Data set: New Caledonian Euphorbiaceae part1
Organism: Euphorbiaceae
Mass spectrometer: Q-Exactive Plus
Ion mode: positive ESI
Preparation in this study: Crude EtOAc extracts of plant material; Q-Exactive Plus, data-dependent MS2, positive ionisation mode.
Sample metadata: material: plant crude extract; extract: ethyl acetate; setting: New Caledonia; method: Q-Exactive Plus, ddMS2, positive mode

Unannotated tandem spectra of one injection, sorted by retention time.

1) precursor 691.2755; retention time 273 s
449.195 / 100% | 509.217 / 53% | 153.055 / 32% | 431.184 / 14% | 467.206 / 10% |
450.198 / 10% | 64.898 / 8% | 510.215 / 7% | 491.208 / 5% | 421.199 / 5% |
353.102 / 2% | 349.107 / 2% | 361.102 / 2% | 365.100 / 2%

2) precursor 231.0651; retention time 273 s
129.070 / 100% | 157.065 / 61% | 173.060 / 51% | 185.060 / 37% | 187.075 / 29% |
213.054 / 10% | 231.065 / 9% | 130.073 / 7% | 172.052 / 5% | 145.065 / 5% |
143.049 / 5% | 158.068 / 5% | 174.063 / 4% | 131.085 / 4%

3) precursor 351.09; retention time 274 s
351.086 / 100% | 161.060 / 100% | 277.086 / 48% | 323.055 / 40% | 135.044 / 34% |
275.070 / 31% | 303.065 / 29% | 249.091 / 26% | 333.076 / 25% | 247.075 / 20% |
185.060 / 19% | 219.080 / 18% | 305.080 / 15% | 307.096 / 11%

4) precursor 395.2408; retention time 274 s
98.097 / 100% | 311.117 / 50% | 182.154 / 18% | 395.244 / 10% | 195.099 / 9% |
335.218 / 7% | 351.084 / 7% | 312.121 / 5% | 99.100 / 4% | 95.086 / 4% |
109.101 / 2% | 96.081 / 2% | 145.101 / 2% | 293.105 / 2%

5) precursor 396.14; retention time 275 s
98.097 / 100% | 311.117 / 39% | 351.086 / 29% | 182.154 / 15% | 312.121 / 12% |
99.100 / 10% | 161.059 / 7% | 195.099 / 7% | 277.086 / 6% | 352.088 / 5% |
107.086 / 5% | 121.101 / 5% | 65.992 / 3% | 96.081 / 3%

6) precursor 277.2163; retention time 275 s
93.070 / 100% | 107.086 / 68% | 121.101 / 65% | 81.070 / 64% | 135.117 / 54% |
95.086 / 50% | 79.055 / 47% | 67.055 / 39% | 277.216 / 29% | 149.133 / 28% |
69.070 / 26% | 133.101 / 24% | 109.102 / 21% | 83.086 / 21%

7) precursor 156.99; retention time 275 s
115.964 / 100% | 125.003 / 40% | 106.992 / 30% | 74.938 / 29% | 133.975 / 20% |
97.008 / 11% | 92.948 / 10% | 78.998 / 6% | 126.956 / 5% | 72.938 / 3% |
110.071 / 3% | 116.973 / 3% | 113.964 / 3% | 142.077 / 3%

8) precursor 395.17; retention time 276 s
98.097 / 100% | 311.117 / 49% | 182.153 / 12% | 195.098 / 8% | 351.085 / 6% |
312.120 / 4% | 335.218 / 3% | 121.101 / 2% | 96.081 / 2% | 57.070 / 2% |
107.086 / 2% | 99.100 / 2% | 95.086 / 1% | 294.090 / 1%

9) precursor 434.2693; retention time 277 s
120.081 / 100% | 416.258 / 79% | 434.269 / 62% | 392.258 / 49% | 374.249 / 28% |
91.055 / 28% | 227.180 / 23% | 398.251 / 22% | 105.070 / 20% | 251.180 / 19% |
133.101 / 18% | 95.086 / 17% | 145.102 / 17% | 119.086 / 17%

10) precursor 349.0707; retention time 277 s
349.070 / 100% | 275.070 / 98% | 319.060 / 85% | 305.080 / 37% | 291.065 / 26% |
247.075 / 24% | 217.065 / 21% | 303.065 / 19% | 331.060 / 16% | 245.059 / 11% |
320.063 / 10% | 263.070 / 9% | 276.074 / 7% | 304.071 / 4%

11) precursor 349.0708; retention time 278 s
275.070 / 100% | 349.070 / 89% | 319.060 / 83% | 305.080 / 35% | 276.073 / 29% |
320.063 / 28% | 291.065 / 28% | 247.075 / 26% | 217.065 / 25% | 303.065 / 21% |
331.060 / 15% | 245.060 / 13% | 306.084 / 11% | 263.070 / 10%

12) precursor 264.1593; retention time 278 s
166.050 / 100% | 123.044 / 97% | 149.023 / 23% | 95.049 / 21% | 57.071 / 17% |
264.159 / 14% | 111.044 / 12% | 124.048 / 5% | 167.053 / 5% | 93.034 / 5% |
95.086 / 2% | 148.039 / 1% | 81.070 / 1%

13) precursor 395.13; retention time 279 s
98.097 / 100% | 311.117 / 55% | 349.070 / 28% | 182.154 / 13% | 350.074 / 12% |
63.887 / 10% | 319.061 / 9% | 275.069 / 6% | 305.081 / 4% | 320.063 / 3% |
63.891 / 3% | 107.086 / 2% | 294.091 / 2% | 57.071 / 2%

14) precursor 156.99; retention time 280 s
115.964 / 100% | 125.003 / 37% | 74.938 / 31% | 106.992 / 28% | 133.975 / 21% |
97.008 / 12% | 92.948 / 10% | 78.998 / 6% | 126.955 / 4% | 72.938 / 3% |
113.964 / 3% | 53.940 / 3% | 110.071 / 3% | 116.973 / 2%

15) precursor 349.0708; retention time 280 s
275.070 / 100% | 349.070 / 100% | 319.060 / 94% | 305.080 / 34% | 291.065 / 27% |
247.075 / 25% | 217.065 / 21% | 303.065 / 20% | 331.060 / 17% | 245.059 / 14% |
320.063 / 9% | 276.074 / 8% | 263.070 / 7% | 321.075 / 5%

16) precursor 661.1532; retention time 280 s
661.152 / 100% | 63.884 / 49% | 491.095 / 31% | 433.202 / 5% | 153.054 / 5% |
304.105 / 3% | 287.706 / 3% | 114.941 / 3% | 266.836 / 2%

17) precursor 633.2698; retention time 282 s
451.211 / 100% | 153.055 / 23% | 452.214 / 15% | 433.199 / 4% | 461.191 / 3% |
351.121 / 1% | 423.216 / 1%

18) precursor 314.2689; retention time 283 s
60.045 / 100% | 218.868 / 22% | 72.045 / 21% | 93.070 / 17% | 95.086 / 16% |
69.070 / 14% | 67.055 / 8% | 81.070 / 8% | 107.086 / 7% | 121.101 / 7% |
119.086 / 6% | 83.086 / 6% | 296.258 / 6% | 105.070 / 5%

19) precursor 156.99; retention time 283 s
115.964 / 100% | 125.003 / 35% | 74.938 / 30% | 106.992 / 26% | 133.975 / 20% |
97.008 / 11% | 92.948 / 10% | 78.998 / 4% | 126.956 / 3% | 53.940 / 3% |
110.072 / 3% | 113.964 / 3% | 72.938 / 3% | 116.973 / 2%

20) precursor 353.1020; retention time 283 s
135.044 / 100% | 247.075 / 18% | 160.052 / 17% | 203.070 / 16% | 219.080 / 16% |
277.086 / 16% | 175.039 / 14% | 161.060 / 14% | 317.079 / 13% | 305.081 / 13% |
173.060 / 13% | 275.071 / 11% | 163.039 / 9% | 131.049 / 6%

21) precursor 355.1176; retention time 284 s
135.044 / 100% | 131.049 / 16% | 161.060 / 11% | 261.090 / 6% | 136.047 / 5% |
289.086 / 5% | 173.060 / 4% | 231.080 / 2% | 149.059 / 2% | 355.117 / 2% |
187.075 / 1% | 215.070 / 1% | 218.057 / 1% | 189.054 / 1%

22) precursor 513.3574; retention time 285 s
147.116 / 100% | 133.101 / 60% | 159.116 / 55% | 145.101 / 55% | 187.148 / 49% |
121.101 / 45% | 119.086 / 44% | 95.086 / 43% | 107.086 / 42% | 161.132 / 42% |
175.148 / 41% | 135.117 / 39% | 173.132 / 38% | 93.070 / 35%

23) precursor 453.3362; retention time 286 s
107.086 / 100% | 95.086 / 95% | 121.101 / 92% | 109.101 / 84% | 201.164 / 75% |
133.101 / 68% | 119.086 / 66% | 135.117 / 61% | 81.070 / 59% | 147.117 / 57% |
187.148 / 50% | 145.101 / 49% | 173.132 / 48% | 213.163 / 48%

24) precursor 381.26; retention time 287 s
350.115 / 100% | 335.091 / 76% | 318.089 / 40% | 381.262 / 23% | 351.119 / 14% |
336.095 / 9% | 334.082 / 9% | 303.065 / 7% | 273.075 / 6% | 319.093 / 5% |
366.108 / 3% | 258.052 / 2% | 321.113 / 2% | 81.070 / 2%

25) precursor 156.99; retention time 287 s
115.964 / 100% | 125.003 / 34% | 74.938 / 32% | 106.992 / 27% | 133.975 / 20% |
97.008 / 10% | 92.949 / 10% | 78.998 / 5% | 110.072 / 4% | 126.955 / 3% |
53.940 / 3% | 63.922 / 3% | 114.965 / 3% | 116.973 / 2%

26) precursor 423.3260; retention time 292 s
85.065 / 100% | 95.086 / 95% | 147.117 / 91% | 133.101 / 89% | 121.101 / 86% |
107.086 / 82% | 109.101 / 78% | 161.132 / 74% | 135.117 / 72% | 159.117 / 71% |
145.101 / 71% | 173.133 / 67% | 187.148 / 65% | 175.148 / 61%

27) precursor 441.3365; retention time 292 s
95.086 / 100% | 135.117 / 85% | 109.101 / 83% | 85.065 / 83% | 121.101 / 82% |
175.148 / 74% | 133.101 / 67% | 107.086 / 65% | 187.148 / 60% | 123.117 / 56% |
119.086 / 55% | 81.070 / 54% | 173.133 / 53% | 161.132 / 52%

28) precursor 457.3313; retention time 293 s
187.148 / 100% | 95.086 / 62% | 121.101 / 58% | 119.085 / 52% | 175.148 / 48% |
107.086 / 47% | 109.101 / 45% | 81.070 / 43% | 133.101 / 41% | 275.163 / 40% |
201.164 / 38% | 135.117 / 33% | 173.132 / 32% | 161.133 / 31%

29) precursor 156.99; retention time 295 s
115.964 / 100% | 74.938 / 32% | 125.003 / 29% | 106.992 / 23% | 133.975 / 19% |
97.008 / 10% | 92.948 / 10% | 78.997 / 4% | 116.972 / 3% | 113.964 / 3% |
72.938 / 2% | 110.071 / 2% | 126.955 / 2% | 53.940 / 2%

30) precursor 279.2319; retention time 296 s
81.070 / 100% | 95.086 / 92% | 67.055 / 85% | 69.070 / 38% | 109.101 / 32% |
93.070 / 31% | 83.086 / 26% | 250.253 / 24% | 79.055 / 24% | 149.023 / 21% |
107.086 / 19% | 262.253 / 18% | 56.050 / 18% | 55.055 / 18%
